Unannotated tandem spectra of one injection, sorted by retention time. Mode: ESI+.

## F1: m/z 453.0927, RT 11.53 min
picco 217.0175: 287
picco 259.0638: 999
picco 371.1517: 13
picco 453.0960: 281

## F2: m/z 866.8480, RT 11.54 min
picco 284.2700: 12
picco 369.3495: 13
picco 523.4702: 32
picco 537.4845: 40
picco 537.5310: 12
picco 551.4954: 65
picco 551.5254: 31
picco 565.5331: 44
picco 565.5562: 156
picco 579.5252: 49
picco 579.5490: 28
picco 593.5828: 999
picco 621.6166: 126
picco 781.5470: 12
picco 781.5757: 15
picco 784.5861: 14
picco 806.5787: 24
picco 808.5519: 14
picco 808.5810: 20
picco 849.7697: 22
picco 849.8166: 65
picco 849.8527: 50

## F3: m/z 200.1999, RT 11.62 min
picco 54.9876: 56
picco 56.9670: 20
picco 57.0735: 13
picco 71.0876: 18
picco 71.9537: 45
picco 72.0463: 18
picco 74.0617: 15
picco 86.0990: 21
picco 98.9760: 999
picco 101.0850: 11
picco 114.0922: 79
picco 116.9866: 25
picco 128.1063: 25
picco 130.1270: 12
picco 140.0025: 158
picco 158.1550: 23
picco 158.9977: 97
picco 159.0347: 79
picco 177.0448: 14
picco 183.0789: 20
picco 183.1016: 12
picco 200.2010: 883

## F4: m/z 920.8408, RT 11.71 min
picco 201.1656: 15
picco 257.2210: 14
picco 367.3361: 31
picco 369.3521: 223
picco 473.4415: 14
picco 517.4608: 16
picco 535.4642: 14
picco 535.4825: 19
picco 575.4984: 16
picco 615.8885: 10
picco 621.5706: 17
picco 621.6115: 32
picco 623.5748: 829
picco 647.5710: 117
picco 647.6141: 60
picco 647.6600: 16
picco 649.6050: 14
picco 649.6385: 11
picco 835.6859: 12
picco 903.8143: 33
picco 903.8588: 11
picco 920.8386: 999

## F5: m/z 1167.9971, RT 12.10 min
picco 165.0909: 12
picco 307.2991: 12
picco 369.3519: 17
picco 427.3561: 12
picco 429.3721: 905
picco 430.3792: 28
picco 445.3669: 423
picco 488.4308: 11
picco 503.4186: 58
picco 721.6237: 16
picco 1109.9464: 16
picco 1167.9935: 999

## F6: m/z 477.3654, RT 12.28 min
picco 59.0629: 835
picco 116.9672: 142
picco 195.0357: 829
picco 201.0405: 90
picco 217.0157: 340
picco 223.0287: 372
picco 226.9887: 96
picco 232.9909: 104
picco 269.0326: 201
picco 283.1200: 145
picco 283.2207: 274
picco 314.9831: 169
picco 345.0907: 101
picco 356.9294: 120
picco 356.9966: 188
picco 365.1097: 147
picco 372.9473: 131
picco 372.9780: 105
picco 416.9624: 93
picco 417.0529: 999
picco 442.3294: 86
picco 460.2827: 340

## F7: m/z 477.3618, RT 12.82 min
picco 59.0630: 615
picco 195.0343: 473
picco 217.0187: 378
picco 223.0261: 296
picco 241.1064: 85
picco 259.0679: 66
picco 269.0305: 185
picco 283.0950: 81
picco 283.2195: 236
picco 314.9839: 219
picco 345.0961: 133
picco 356.9990: 181
picco 365.1089: 170
picco 372.9310: 92
picco 372.9669: 79
picco 372.9891: 145
picco 398.9584: 82
picco 416.9459: 105
picco 416.9723: 230
picco 417.0489: 999
picco 442.3271: 115
picco 460.2867: 161

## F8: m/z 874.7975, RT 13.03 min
picco 263.2355: 20
picco 575.5021: 999
picco 576.5011: 24
picco 577.5160: 731
picco 601.5143: 894
picco 603.5302: 205
picco 857.7485: 116
picco 857.7924: 29

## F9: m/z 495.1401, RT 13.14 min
picco 217.0186: 208
picco 238.9984: 87
picco 258.2750: 18
picco 259.0652: 999
picco 259.1494: 30
picco 301.0775: 136
picco 301.1363: 48
picco 330.9678: 26
picco 332.9645: 20
picco 374.9352: 106
picco 375.0042: 50
picco 390.9695: 51
picco 391.0220: 27
picco 392.9668: 19
picco 413.2669: 113
picco 433.0281: 62
picco 433.0844: 20
picco 434.0429: 45
picco 434.8915: 33
picco 435.0385: 59
picco 450.9099: 22
picco 495.1401: 438

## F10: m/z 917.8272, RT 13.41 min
picco 59.0627: 56
picco 613.8832: 15
picco 723.5158: 6
picco 822.4707: 21
picco 832.5621: 10
picco 832.5950: 18
picco 835.6176: 7
picco 835.6592: 12
picco 852.5063: 13
picco 857.5390: 5
picco 864.5419: 5
picco 917.8205: 999

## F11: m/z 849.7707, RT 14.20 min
picco 59.0628: 14
picco 549.4832: 54
picco 550.4902: 115
picco 551.4993: 22
picco 552.5020: 47
picco 575.4998: 81
picco 576.5061: 177
picco 577.5166: 47
picco 578.5173: 87
picco 604.5331: 17
picco 849.7659: 999

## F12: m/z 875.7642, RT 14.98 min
picco 59.0622: 40
picco 217.0163: 34
picco 575.5065: 490
picco 576.5048: 999
picco 577.5122: 386
picco 578.5199: 722
picco 601.5195: 398
picco 602.5162: 831
picco 603.5441: 46
picco 604.5403: 220
picco 681.5535: 32
picco 858.7557: 240

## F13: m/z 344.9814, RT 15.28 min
picco 59.0631: 98
picco 104.9926: 277
picco 138.9699: 35
picco 165.0023: 35
picco 180.9808: 95
picco 181.0150: 528
picco 195.0369: 16
picco 199.0251: 145
picco 215.0201: 20
picco 225.0043: 102
picco 225.0600: 17
picco 240.9796: 18
picco 241.0703: 116
picco 262.9810: 999
picco 263.0158: 43
picco 285.0224: 23
picco 285.0627: 101
picco 302.9789: 16
picco 313.1005: 39
picco 328.0806: 509
picco 328.2115: 25
picco 344.9835: 864

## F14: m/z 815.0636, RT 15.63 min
picco 184.0720: 49
picco 217.0167: 15
picco 232.9870: 49
picco 324.9060: 41
picco 340.9005: 11
picco 411.0523: 21
picco 427.0105: 572
picco 445.0217: 66
picco 500.9241: 14
picco 603.0280: 999
picco 621.0396: 835
picco 650.9029: 23
picco 710.8311: 13
picco 754.8454: 24
picco 754.9344: 16
picco 755.0042: 27
picco 797.0573: 614
picco 815.0697: 481

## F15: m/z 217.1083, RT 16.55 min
picco 54.9882: 49
picco 71.9532: 42
picco 97.9910: 45
picco 98.9758: 999
picco 130.9081: 47
picco 155.0710: 38
picco 157.0192: 85
picco 158.0122: 854
picco 176.0241: 39

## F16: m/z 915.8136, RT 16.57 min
picco 59.0638: 48
picco 253.0880: 11
picco 253.1059: 12
picco 572.3770: 9
picco 602.5381: 9
picco 611.8746: 11
picco 705.8820: 10
picco 721.4700: 31
picco 721.4950: 72
picco 721.5303: 22
picco 721.5583: 17
picco 721.5958: 23
picco 793.7758: 11
picco 794.5514: 11
picco 830.7443: 8
picco 833.5840: 14
picco 855.8306: 39
picco 855.8994: 13
picco 862.5862: 11
picco 880.7293: 11
picco 885.7961: 11
picco 915.8073: 999

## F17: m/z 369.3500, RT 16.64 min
picco 59.0631: 88
picco 116.9678: 53
picco 128.9516: 48
picco 133.1024: 41
picco 135.1165: 52
picco 161.1322: 60
picco 175.0353: 42
picco 175.1447: 61
picco 195.0386: 79
picco 221.0026: 65
picco 236.9372: 83
picco 248.9745: 48
picco 254.9485: 49
picco 264.9930: 44
picco 308.9516: 85
picco 309.0019: 47
picco 309.1154: 50
picco 326.9846: 65
picco 327.0818: 65
picco 334.2836: 73
picco 352.2407: 62
picco 369.3521: 999

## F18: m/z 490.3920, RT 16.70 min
picco 100.1129: 515
picco 116.9690: 88
picco 134.9796: 62
picco 195.0358: 446
picco 196.0386: 259
picco 237.0846: 679
picco 238.0858: 766
picco 257.0371: 57
picco 295.1354: 61
picco 296.1450: 126
picco 342.0062: 80
picco 342.0279: 47
picco 360.0215: 58
picco 429.9749: 84
picco 430.0012: 126
picco 432.1172: 148
picco 432.2771: 74
picco 455.3422: 216
picco 473.2693: 55
picco 473.2850: 66
picco 473.4026: 44
picco 490.3882: 999

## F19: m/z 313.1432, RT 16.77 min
picco 59.0631: 75
picco 91.0552: 834
picco 105.0297: 149
picco 121.0300: 52
picco 144.9828: 42
picco 149.0237: 999
picco 187.0315: 55
picco 193.0044: 45
picco 205.0862: 251
picco 217.0183: 45
picco 226.9876: 117
picco 239.0706: 62
picco 252.9714: 38
picco 266.0799: 42
picco 267.0885: 49
picco 269.0339: 147
picco 271.9358: 43
picco 284.0973: 46
picco 295.0829: 106
picco 295.2163: 39
picco 296.1956: 82
picco 313.1411: 230

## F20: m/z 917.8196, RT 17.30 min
picco 59.0632: 65
picco 813.8615: 13
picco 822.4878: 19
picco 822.5065: 6
picco 832.5649: 10
picco 900.5875: 8
picco 917.8223: 999

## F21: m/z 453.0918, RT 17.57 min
picco 217.0178: 322
picco 258.2464: 10
picco 259.0650: 999
picco 335.0529: 14
picco 392.9659: 11
picco 453.0934: 291

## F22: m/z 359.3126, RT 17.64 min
picco 136.9232: 83
picco 178.9690: 78
picco 181.9198: 57
picco 196.9496: 75
picco 196.9787: 80
picco 216.9500: 52
picco 217.0176: 509
picco 239.0004: 909
picco 240.9864: 198
picco 254.9774: 93
picco 256.9634: 241
picco 256.9979: 62
picco 257.9691: 282
picco 258.9953: 51
picco 267.2698: 110
picco 296.9653: 64
picco 298.9520: 429
picco 299.0117: 692
picco 299.0781: 74
picco 317.0125: 73
picco 341.3016: 258
picco 342.0963: 999

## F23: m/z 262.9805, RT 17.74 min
picco 82.9984: 208
picco 98.9772: 40
picco 101.0088: 367
picco 101.9502: 103
picco 104.9930: 684
picco 111.0059: 25
picco 116.9663: 32
picco 119.0169: 27
picco 142.0353: 23
picco 142.9777: 58
picco 143.0198: 276
picco 143.0553: 434
picco 159.0704: 28
picco 161.0336: 39
picco 161.0643: 74
picco 162.0060: 52
picco 180.9790: 74
picco 195.0351: 65
picco 203.0322: 40
picco 203.0766: 220
picco 203.1128: 232
picco 262.9814: 999

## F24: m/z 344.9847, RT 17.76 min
picco 104.9926: 258
picco 138.9704: 30
picco 152.0632: 14
picco 165.0061: 38
picco 180.9784: 58
picco 181.0152: 228
picco 199.0089: 13
picco 199.0215: 53
picco 199.0318: 21
picco 220.9690: 12
picco 225.0050: 71
picco 225.0620: 12
picco 240.9794: 13
picco 240.9959: 15
picco 241.0353: 15
picco 262.9816: 999
picco 284.9142: 16
picco 284.9832: 23
picco 285.0615: 42
picco 303.0856: 14
picco 328.0793: 88
picco 344.9843: 885

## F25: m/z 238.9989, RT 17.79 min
picco 59.0521: 20
picco 62.9866: 21
picco 77.0383: 24
picco 80.9493: 22
picco 98.9749: 52
picco 100.9823: 24
picco 105.0348: 106
picco 116.9688: 236
picco 117.9711: 75
picco 119.0139: 23
picco 134.9834: 21
picco 152.8900: 22
picco 160.9931: 19
picco 161.0092: 27
picco 163.0752: 156
picco 178.9803: 24
picco 180.9788: 248
picco 195.0392: 30
picco 196.0398: 61
picco 196.9613: 30
picco 197.0411: 205
picco 239.0003: 999

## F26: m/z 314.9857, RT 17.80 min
picco 59.0638: 53
picco 98.9767: 139
picco 105.0258: 46
picco 116.9658: 50
picco 150.0287: 44
picco 158.0966: 58
picco 159.0296: 42
picco 176.9548: 74
picco 194.9642: 127
picco 194.9960: 79
picco 212.9029: 67
picco 214.9528: 75
picco 217.0176: 76
picco 227.0237: 46
picco 232.9945: 534
picco 254.9735: 373
picco 255.0220: 74
picco 255.0534: 57
picco 256.9711: 326
picco 271.0034: 59
picco 280.2432: 52
picco 314.9869: 999

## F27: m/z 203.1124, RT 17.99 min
picco 59.0643: 42
picco 82.9995: 999
picco 96.0689: 34
picco 98.9723: 30
picco 101.0091: 852
picco 101.9504: 35
picco 102.9716: 23
picco 111.0065: 147
picco 119.0185: 96
picco 125.0744: 89
picco 137.0721: 35
picco 139.0741: 24
picco 143.0181: 216
picco 143.0353: 115
picco 143.0549: 696
picco 155.0794: 60
picco 161.0306: 26
picco 161.0658: 191
picco 161.9967: 23
picco 167.0833: 112
picco 185.0928: 50
picco 203.1111: 275

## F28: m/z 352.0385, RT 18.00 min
picco 116.9657: 13
picco 146.8724: 214
picco 148.8884: 247
picco 190.9346: 14
picco 195.0317: 10
picco 232.9827: 999
picco 233.9849: 15
picco 250.9971: 227
picco 252.8990: 16
picco 274.9403: 33
picco 292.0203: 84
picco 293.0049: 702
picco 294.0039: 38
picco 310.0350: 17
picco 311.0049: 26
picco 311.0137: 44
picco 311.0216: 26
picco 317.1490: 13
picco 335.1274: 18
picco 335.1861: 18
picco 335.2062: 27
picco 352.0417: 74

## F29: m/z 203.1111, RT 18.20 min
picco 59.0640: 36
picco 82.9986: 999
picco 83.9985: 39
picco 101.0088: 922
picco 101.9740: 41
picco 102.9699: 62
picco 111.0052: 131
picco 119.0243: 104
picco 123.0534: 45
picco 125.0234: 61
picco 125.0671: 75
picco 143.0202: 326
picco 143.0552: 749
picco 155.0807: 56
picco 161.0658: 229
picco 161.9636: 29
picco 167.0761: 23
picco 173.1085: 82
picco 185.0414: 30
picco 185.0952: 24
picco 186.1271: 43
picco 203.1116: 217

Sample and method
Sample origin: Homo sapiens
Study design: Plasma from patients with treatment-resistant depression undergoing electroconvulsive therapy was profiled by untargeted LC-MS. Samples were taken before the first ECT treatment and about 3 weeks later, before the tenth treatment, to look for biomarkers of treatment response.
Treatment: electroconvulsive therapy
Time: baseline before first ECT
Clinical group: treatment-resistant depression
Material: blood plasma
Method: QTOF positive mode
Data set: Metabolomics Workbench ST000775 - GNPS - Michigan Biomarkers for Refractory Depression (Bluebird) metabolomics pilot study
Keywords: Metabolomics Workbench, ST000775, MS analysis
Accession: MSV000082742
